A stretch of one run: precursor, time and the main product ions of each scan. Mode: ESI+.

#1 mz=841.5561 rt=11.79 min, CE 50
417.5454,80% 429.0735,81% 435.5736,89% 459.7611,78% 466.7241,73% 579.6358,86% 598.4897,84% 605.8521,94%
607.7490,74% 635.1533,87% 675.6682,70% 688.5505,100% 699.3060,80% 702.4937,81% 726.7510,74% 814.8449,97%

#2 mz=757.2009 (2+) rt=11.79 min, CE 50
160.0648,68% 411.9785,70% 450.0522,71% 474.8401,100% 550.0242,75% 571.9484,79% 591.1429,75% 629.3105,72%
646.5441,68% 870.6342,72% 990.7640,81% 1028.7180,79% 1031.1788,73% 1034.7474,74% 1035.6010,86% 1050.4448,82%
1381.1362,81% 1477.4159,71%

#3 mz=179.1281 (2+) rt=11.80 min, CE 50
58.0651,9% 59.0729,9% 60.0806,10% 67.0542,23% 70.0651,43% 84.0807,100% 85.0646,13% 92.0781,24%
96.0807,10% 124.0759,10% 147.6123,22% 152.0706,32% 169.0972,10% 179.1284,27% 183.1489,13% 228.1703,38%
229.1534,22% 340.2227,13%

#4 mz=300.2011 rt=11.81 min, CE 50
56.2276,72% 68.3232,70% 106.5147,88% 228.4374,100%

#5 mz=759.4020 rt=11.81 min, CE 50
141.5809,86% 197.4575,83% 530.3008,90% 584.4571,100%

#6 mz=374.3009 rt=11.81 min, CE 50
56.7134,97% 61.1802,86% 79.5191,92% 182.1814,100% 238.8855,81%

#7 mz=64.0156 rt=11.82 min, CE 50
40.0419,88% 40.9775,82% 43.3743,82% 47.4443,100% 47.8819,91% 47.9673,99% 49.8646,90% 49.9383,86%
50.1836,87% 51.6015,82% 52.1930,86% 53.7385,92% 55.3201,94% 59.0126,89% 59.5825,84% 59.6875,86%
62.0094,82% 62.3363,99%

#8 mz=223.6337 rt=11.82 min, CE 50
67.9417,37% 70.0653,100% 88.0753,29% 169.9937,32%

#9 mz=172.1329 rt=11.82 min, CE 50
41.9666,57% 67.0542,100% 73.7658,51% 80.4856,52% 82.3900,52%

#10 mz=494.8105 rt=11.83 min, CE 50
57.8542,80% 68.6867,87% 83.3775,100% 179.2029,89% 449.1892,86%

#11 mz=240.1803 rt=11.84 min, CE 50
73.0785,91% 128.9615,100% 131.8503,83%

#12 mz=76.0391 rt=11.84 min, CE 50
41.6763,100% 42.5751,80% 43.6034,83%

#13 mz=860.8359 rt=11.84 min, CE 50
94.3480,68% 110.0713,100% 228.4264,92% 268.7103,66%

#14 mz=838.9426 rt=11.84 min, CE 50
94.3068,97% 676.2108,100%

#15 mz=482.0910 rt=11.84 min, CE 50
54.4419,98% 116.3966,99% 145.4474,100% 184.5010,96%

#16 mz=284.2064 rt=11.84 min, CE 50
53.9563,100% 72.0342,99% 78.8789,97% 94.9621,97% 276.1195,92%

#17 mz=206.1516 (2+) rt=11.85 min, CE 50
58.0651,27% 59.0729,2% 60.0807,8% 70.0651,15% 84.0807,32% 128.1067,2% 138.0912,5% 143.1541,2%
183.1497,2% 184.1568,4% 206.1519,100% 241.1543,11%

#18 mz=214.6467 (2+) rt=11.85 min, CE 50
67.0541,29% 70.0651,52% 84.0808,100% 90.0548,34% 128.7676,17% 139.0741,15% 147.6123,35% 152.0710,33%
206.1332,17% 214.6467,24% 220.8842,15% 228.1709,42% 294.2176,54% 357.2506,29%

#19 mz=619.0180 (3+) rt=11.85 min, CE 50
163.7948,76% 187.6008,90% 187.7964,83% 197.3077,76% 203.8000,89% 265.1669,100% 316.5352,79% 746.5754,92%
751.8682,92%

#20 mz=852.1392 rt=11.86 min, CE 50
110.0713,100% 129.1011,46% 138.1265,43% 477.6856,49%

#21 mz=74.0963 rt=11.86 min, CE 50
46.0651,11% 74.0964,100%

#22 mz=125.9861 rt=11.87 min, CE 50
84.9597,61% 95.8533,47% 108.0451,100%

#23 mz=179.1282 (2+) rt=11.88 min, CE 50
58.0651,11% 59.0729,9% 60.0807,10% 67.0542,26% 70.0651,44% 84.0807,100% 85.0647,14% 92.0782,25%
96.0805,9% 124.0760,9% 147.6126,20% 152.0704,32% 169.0972,10% 179.1284,29% 183.1490,13% 228.1704,40%
229.1539,26% 340.2220,12%

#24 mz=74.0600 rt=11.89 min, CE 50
46.0651,100% 74.0601,5%

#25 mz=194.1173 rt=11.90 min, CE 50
58.0652,31% 107.0494,28% 135.0440,100% 194.1179,69%

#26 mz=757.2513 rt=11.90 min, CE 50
84.0811,63% 110.0711,100% 120.0807,51% 132.8974,42% 181.1891,46% 256.8930,74% 408.9908,96% 415.8379,43%

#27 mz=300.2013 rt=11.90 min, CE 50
64.9282,82% 116.0879,83% 204.7837,84% 250.7882,100%

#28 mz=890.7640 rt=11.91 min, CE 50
422.3537,100% 559.3352,100%

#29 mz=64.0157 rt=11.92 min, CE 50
53.9832,100%

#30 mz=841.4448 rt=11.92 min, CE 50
784.1408,100%

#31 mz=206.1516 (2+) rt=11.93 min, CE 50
58.0651,23% 59.0729,2% 60.0809,7% 67.0544,2% 70.0652,14% 84.0808,29% 128.1071,3% 138.0918,4%
143.1552,1% 144.1385,2% 150.2721,1% 183.1496,2% 184.1576,4% 197.1463,2% 206.1519,100% 232.5271,1%
241.1547,11% 362.8481,1%

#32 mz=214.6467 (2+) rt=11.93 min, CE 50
54.2360,23% 70.0653,41% 84.0811,100% 86.6572,22% 137.3296,26% 211.3546,32% 214.6463,39% 228.1720,54%
294.2195,40% 357.2513,41%

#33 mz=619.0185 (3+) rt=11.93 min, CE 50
186.3692,92% 284.9847,82% 321.3528,93% 331.4673,100% 343.2805,92% 480.6434,90% 485.1517,97% 623.1052,82%
687.9489,83% 868.2638,95% 910.6308,91% 1117.1626,97% 1189.7843,83% 1311.2087,84% 1454.6857,82% 1516.3971,98%
1567.6801,93% 1805.2133,88%

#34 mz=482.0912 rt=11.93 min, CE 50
60.4189,69% 64.8605,67% 74.5326,83% 75.2543,79% 83.7039,75% 89.0598,78% 90.6771,100% 93.7673,69%
101.3108,66% 137.0453,100% 297.1609,67%

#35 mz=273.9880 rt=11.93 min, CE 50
126.1895,94% 153.5232,100%

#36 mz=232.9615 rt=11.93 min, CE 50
50.7268,39% 51.1410,38% 70.6949,35% 72.2056,39% 94.4941,36% 97.0283,100% 114.0294,36% 116.8378,34%
157.7786,33% 220.5292,32%

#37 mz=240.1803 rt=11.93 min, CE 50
60.1473,94% 63.5798,100% 74.3294,77% 76.3583,78% 77.3517,85% 83.4619,82% 90.9989,88% 180.9002,89%
195.1218,92%

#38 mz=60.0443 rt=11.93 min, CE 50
42.0338,2% 43.0178,38% 60.0444,100%

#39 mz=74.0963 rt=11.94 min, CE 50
46.0651,10% 74.0964,100%

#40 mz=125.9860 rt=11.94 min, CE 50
70.9079,41% 84.9597,50% 108.0447,100%

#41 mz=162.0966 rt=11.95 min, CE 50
49.5940,6% 87.0739,10% 115.0879,100% 157.6884,6% 162.0969,7%

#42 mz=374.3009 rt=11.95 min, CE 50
65.6062,90% 81.9722,88% 129.3033,100% 224.4002,88% 232.0425,93% 246.4015,91% 371.9013,90%

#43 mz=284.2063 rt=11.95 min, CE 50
70.7395,99% 72.8213,95% 99.9022,100% 133.0859,85% 175.6240,88% 274.6640,89%

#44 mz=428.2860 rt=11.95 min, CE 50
70.0651,52% 90.9232,44% 107.1235,39% 136.0622,83% 166.7978,43% 272.9712,100% 428.2891,62%

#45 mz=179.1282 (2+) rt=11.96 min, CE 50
58.0651,15% 59.0731,10% 67.0543,23% 70.0651,40% 77.2128,7% 84.0807,100% 85.0647,16% 92.0785,17%
96.0812,9% 124.0760,11% 142.0865,7% 147.6128,24% 152.0704,40% 179.1286,23% 183.1494,14% 228.1705,40%
229.1536,37% 340.2228,11%

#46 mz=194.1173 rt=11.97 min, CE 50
58.0652,27% 107.0493,34% 135.0441,100% 171.0925,9% 194.1172,72%

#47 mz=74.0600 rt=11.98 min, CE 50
46.0651,100% 74.0602,5%

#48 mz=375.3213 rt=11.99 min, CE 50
70.5537,94% 94.0675,94% 186.5004,100% 356.9093,89%

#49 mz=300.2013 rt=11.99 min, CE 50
60.5111,76% 197.4095,83% 197.6376,70% 203.1945,73% 228.4288,100% 231.8521,67%

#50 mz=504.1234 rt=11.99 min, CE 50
62.0141,17% 101.9967,21% 107.1141,18% 110.0710,100% 156.0772,86% 501.5757,24%

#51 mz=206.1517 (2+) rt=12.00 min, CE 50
58.0651,26% 60.0806,7% 61.6700,1% 67.0539,2% 70.0652,10% 84.0807,26% 98.0962,2% 128.1073,2%
130.0464,2% 138.0912,3% 147.0129,1% 183.1497,2% 184.1570,4% 198.0352,1% 206.1519,100% 241.1543,8%
392.4461,2%

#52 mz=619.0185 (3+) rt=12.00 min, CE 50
151.1373,69% 152.1120,76% 152.5374,62% 170.0606,83% 185.1651,100% 307.5445,68% 348.2716,63% 408.5472,77%
412.6884,68% 547.7905,74% 703.8100,83% 937.2609,77%

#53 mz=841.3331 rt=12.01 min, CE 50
601.3427,75% 742.4128,100%

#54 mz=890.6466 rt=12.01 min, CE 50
1086.4761,88% 2068.2227,88% 2427.2307,97% 3499.4531,100%

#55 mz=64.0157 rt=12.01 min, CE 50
41.0187,93% 41.4916,81% 43.9099,100% 49.7777,92% 61.8246,96%

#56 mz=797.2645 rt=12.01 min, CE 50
1280.3159,78% 1793.4980,82% 1882.1270,86% 1941.8650,91% 2555.2307,100%

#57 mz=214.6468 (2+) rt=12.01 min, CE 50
65.7505,97% 88.8647,100% 113.9134,92%

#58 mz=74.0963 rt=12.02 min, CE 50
46.0651,10% 74.0964,100%

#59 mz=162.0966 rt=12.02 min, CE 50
87.0737,12% 98.0613,6% 100.0771,8% 115.0880,100% 162.0968,13%

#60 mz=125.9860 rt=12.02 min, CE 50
68.9560,36% 84.9598,82% 108.0448,100%

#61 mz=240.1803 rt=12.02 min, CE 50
87.5683,71% 104.4474,70% 163.0424,62% 166.0280,100% 168.0452,60%

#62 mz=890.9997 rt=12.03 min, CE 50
857.1382,100%

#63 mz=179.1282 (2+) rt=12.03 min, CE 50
67.0542,27% 70.0652,50% 84.0807,100% 103.3210,23% 141.1021,20% 151.5482,22% 152.0701,33% 172.6428,19%
179.1275,32% 222.4288,21% 228.1688,49% 229.1558,35% 300.1325,24%

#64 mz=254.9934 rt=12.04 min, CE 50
54.9707,59% 89.1039,65% 183.0092,100% 205.2149,63%

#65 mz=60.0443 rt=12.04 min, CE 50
42.0336,3% 43.0178,36% 60.0443,100%

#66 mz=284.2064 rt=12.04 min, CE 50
71.5007,95% 92.5918,100% 148.2819,91%

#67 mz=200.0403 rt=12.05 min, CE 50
68.5542,36% 83.2344,40% 85.0248,38% 115.8559,37% 196.5956,35% 200.0416,100%

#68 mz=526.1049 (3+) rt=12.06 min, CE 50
169.3790,74% 177.3243,100% 179.7676,97% 189.8900,78%

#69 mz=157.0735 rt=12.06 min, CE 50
83.0605,4% 84.0639,10% 94.0481,7% 96.0636,6% 110.0712,25% 111.0751,100%

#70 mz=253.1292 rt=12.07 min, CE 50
70.0651,100% 105.8803,53% 110.0716,65% 191.1233,49%

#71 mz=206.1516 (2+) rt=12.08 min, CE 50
58.0650,38% 60.0807,7% 69.7748,3% 70.0650,20% 72.2352,3% 73.6517,3% 84.0807,39% 101.0709,3%
128.1073,3% 130.0854,4% 138.0912,6% 168.1480,3% 183.1493,4% 184.1571,8% 206.1519,100% 240.1708,3%
241.1547,15% 346.5149,3%

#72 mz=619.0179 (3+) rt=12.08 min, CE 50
162.3009,82% 881.4972,97% 1511.9816,100%

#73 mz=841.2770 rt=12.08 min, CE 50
406.4328,100%

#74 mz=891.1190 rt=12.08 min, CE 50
402.9829,89% 719.3757,100%

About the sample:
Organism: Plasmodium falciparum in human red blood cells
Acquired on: Thermo Orbitrap Exploris 240
Strain: PfD7-GFP
Treatment: vehicle (DMSO)
Time: 8 h
Health: infected
Material: red blood cells
Sample: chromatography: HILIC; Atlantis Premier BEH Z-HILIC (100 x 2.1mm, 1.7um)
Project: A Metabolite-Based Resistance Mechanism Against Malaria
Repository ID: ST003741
